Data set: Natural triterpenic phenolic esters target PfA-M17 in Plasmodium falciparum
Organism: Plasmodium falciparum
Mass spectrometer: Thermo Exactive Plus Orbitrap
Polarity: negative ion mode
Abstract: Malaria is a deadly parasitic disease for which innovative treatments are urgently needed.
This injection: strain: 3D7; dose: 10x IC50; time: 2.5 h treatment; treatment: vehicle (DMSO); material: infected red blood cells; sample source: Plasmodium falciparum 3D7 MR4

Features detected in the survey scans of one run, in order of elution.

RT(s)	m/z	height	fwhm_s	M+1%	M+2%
802	187.097	1.2e6	6	12	-
802	189.076	4.9e5	10	-	-
802	174.956	4.0e6	3	-	-
802	197.079	2.2e6	23	10	-
802	280.131	1.2e6	21	-	-
802	219.087	7.7e5	21	-	-
804	246.061	1.5e6	5	8	-
804	316.150	8.9e5	6	15	-
804	242.212	3.4e6	16	15	-
804	364.081	7.0e5	6	17	-
804	191.087	6.4e5	5	-	-
804	170.051	5.6e5	24	-	-
805	190.054	2.7e6	2	-	-
805	373.172	9.2e5	6	17	-
806	304.229	5.0e5	17	-	-
806	190.054	3.8e6	3	-	-
806	145.050	1.7e6	11	8	-
806	230.066	8.0e5	6	-	-
806	228.051	6.2e5	6	-	-
806	273.095	5.3e5	9	-	-
807	149.062	6.2e5	27	-	-
808	175.024	5.4e5	5	-	-
808	260.149	1.3e6	27	-	-
808	268.191	6.0e5	24	-	-
809	275.088	1.7e6	5	12	-
809	473.133	7.7e5	5	18	-
809	443.123	7.5e5	6	16	-
809	272.222	5.6e5	14	-	-
811	226.144	1.0e6	33	-	-
811	288.181	8.6e5	30	16	-
812	302.196	8.6e5	26	-	-
812	265.082	1.7e6	5	14	-
813	382.099	2.1e6	5	15	-
813	129.055	7.6e5	11	-	-
813	262.165	6.8e5	25	-	-
813	147.029	5.9e5	8	-	-
814	218.139	3.5e6	16	-	-
814	274.165	2.6e6	29	-	-
814	268.131	1.1e6	14	-	-
814	141.055	8.4e5	9	8	-
814	299.233	8.1e5	12	19	-
814	286.165	6.6e5	14	-	-
814	209.058	5.7e5	25	-	-
814	243.123	5.5e5	8	16	-
814	292.176	5.3e5	17	-	-
814	214.144	4.4e5	22	-	-
814	320.207	4.3e5	14	-	-
814	142.087	4.3e5	22	-	-
815	402.010	4.2e6	5	11	2
815	149.009	1.0e6	5	-	-
817	317.027	6.5e5	5	9	-
817	587.028	9.6e5	6	15	-
817	199.006	7.9e5	5	9	-
817	245.077	7.8e5	5	13	-
817	259.056	6.7e5	4	7	-
818	216.050	1.8e6	5	9	-
818	417.162	7.5e5	6	18	-
818	273.072	4.4e5	4	-	-
820	143.071	4.1e6	7	10	-
820	115.003	3.2e6	4	4	-
820	399.009	8.1e5	5	11	-
820	359.254	7.1e5	10	21	-
820	231.014	4.8e5	3	-	-
820	173.009	2.6e6	3	-	-
820	302.532	1.3e6	5	20	-
820	376.081	4.5e5	4	-	-
821	741.010	2.6e6	3	19	8
821	368.998	1.9e6	5	8	-
821	111.008	1.1e6	2	-	-
821	138.970	5.8e5	2	-	-
821	217.015	5.0e5	7	-	-
821	450.980	4.6e5	3	-	-
821	290.967	1.1e6	6	-	-
821	782.036	9.7e5	4	21	-
821	308.977	6.5e5	6	-	-
822	690.914	2.1e6	4	12	-
822	377.011	1.2e6	5	-	-
822	366.982	1.1e6	6	9	-
823	544.962	6.6e5	5	-	-
823	866.877	6.1e5	4	-	-
823	168.990	4.9e5	5	-	-
823	536.912	3.5e6	6	7	6
823	174.893	1.2e6	3	-	-
823	174.989	6.3e5	2	-	-
823	784.862	6.2e5	3	-	-
823	484.941	4.8e5	7	-	-
823	526.901	4.3e5	3	-	-
824	111.008	1.5e6	5	7	-
824	712.875	7.9e5	5	-	-
824	174.969	7.7e5	6	-	-
824	526.861	6.3e5	3	-	-
824	466.930	4.6e5	6	-	-
825	614.864	3.2e6	7	11	-
825	200.952	1.7e6	17	-	-
825	739.391	8.8e5	7	14	-
825	915.354	7.6e5	6	30	-
825	855.403	6.9e5	7	-	-
825	943.385	6.6e5	6	-	-
825	127.584	2.0e6	10	-	-
825	827.373	1.3e6	7	19	-
825	966.791	1.1e6	6	24	-
825	767.422	4.8e5	7	-	-
826	202.035	2.7e6	2	-	-
826	186.935	1.3e6	6	-	-
826	703.349	9.8e5	6	-	-
826	191.015	8.1e5	3	-	-
826	133.014	7.1e5	6	-	-
826	553.339	4.8e5	10	-	-
827	131.071	1.3e6	4	-	-
827	538.862	1.0e6	5	11	-
827	626.843	9.0e5	5	-	-
827	791.330	7.6e5	6	88	-
827	186.113	7.1e5	6	-	-
827	651.409	5.7e5	7	-	-
827	139.040	5.4e5	4	-	-
827	264.951	5.2e5	9	-	-
827	802.807	4.8e5	5	-	-
827	374.877	2.7e6	7	-	-
827	726.804	7.3e5	6	-	-
827	174.627	7.1e5	5	-	-
827	534.869	6.6e5	10	-	-
827	189.076	6.6e5	7	-	-
827	450.880	5.9e5	7	-	-
827	350.934	5.5e5	11	-	-
827	579.794	5.2e5	16	-	-
827	224.023	4.3e5	7	-	-
828	205.034	1.5e6	7	11	-
828	201.412	7.0e5	15	-	-
828	174.980	6.7e5	8	-	-
828	714.825	5.4e5	6	-	-
828	202.035	3.8e6	2	10	-
828	358.905	1.7e6	10	-	-
828	550.841	1.0e6	7	-	-
828	898.419	9.0e5	5	18	-
829	131.071	1.7e6	6	7	-
829	986.400	8.8e5	3	21	-
829	302.044	6.2e5	5	12	-
829	174.934	5.9e5	7	-	-
829	209.058	5.3e5	9	-	-
829	918.029	2.2e6	6	27	8
829	810.438	9.2e5	6	21	-
830	742.066	4.1e6	6	24	5
830	174.972	1.3e6	7	-	-
830	174.981	4.3e5	10	-	-
830	663.084	4.4e5	6	33	-
831	275.017	4.3e6	4	7	2
831	214.180	4.3e6	5	-	-
831	248.023	1.0e6	5	11	-
831	450.980	8.6e5	5	-	-
831	158.118	7.3e5	5	-	-
831	204.998	5.1e5	6	-	-
831	129.055	4.5e5	26	-	-
832	259.056	5.8e5	5	-	-
832	403.831	1.3e6	29	-	-
832	320.977	1.2e6	6	8	-
832	136.076	9.1e5	4	-	-
832	496.941	7.3e5	5	-	-
833	154.998	7.0e5	2	-	-
833	166.975	1.5e6	5	-	-
834	155.071	9.2e5	4	-	-
834	289.067	1.8e6	6	11	-
834	344.954	7.1e5	4	-	-
834	754.920	4.7e5	5	-	-
835	442.016	2.9e6	5	12	-
835	168.990	2.6e6	5	3	-
835	578.957	2.1e6	5	12	3
835	159.066	1.8e6	6	-	-
835	136.076	1.2e6	3	7	-
835	617.979	9.7e5	5	13	-
835	141.016	7.8e5	5	-	-
836	111.008	2.4e6	6	6	-
836	154.998	1.6e6	5	7	-
836	343.006	1.1e6	4	11	-
836	359.254	9.9e5	19	19	-
836	348.972	8.9e5	5	8	-
837	266.957	1.3e6	4	-	-
837	218.139	3.4e6	15	-	-
837	247.064	3.3e6	2	14	-
837	299.233	7.0e5	13	22	-
837	115.040	5.0e5	8	-	-
838	270.976	2.2e6	5	7	5
838	196.922	1.3e6	2	-	-
838	111.081	5.9e5	3	-	-
839	228.051	1.1e6	6	9	-
840	344.028	3.2e6	5	10	5
840	176.935	1.6e6	2	-	-
840	174.952	1.5e6	14	-	-
840	624.850	1.2e6	6	-	-
840	474.032	2.4e6	6	12	-
840	396.036	2.0e6	5	13	4
840	140.967	1.2e6	6	-	-
840	370.890	6.5e5	4	-	-
841	338.988	2.6e6	7	7	-
841	649.996	4.7e5	6	-	-
841	514.951	8.8e5	7	-	-
842	176.935	2.2e6	4	-	-
842	352.899	1.1e6	6	-	-
842	129.019	9.4e5	5	-	-
842	203.055	8.0e5	6	8	-
842	528.862	5.3e5	5	-	-
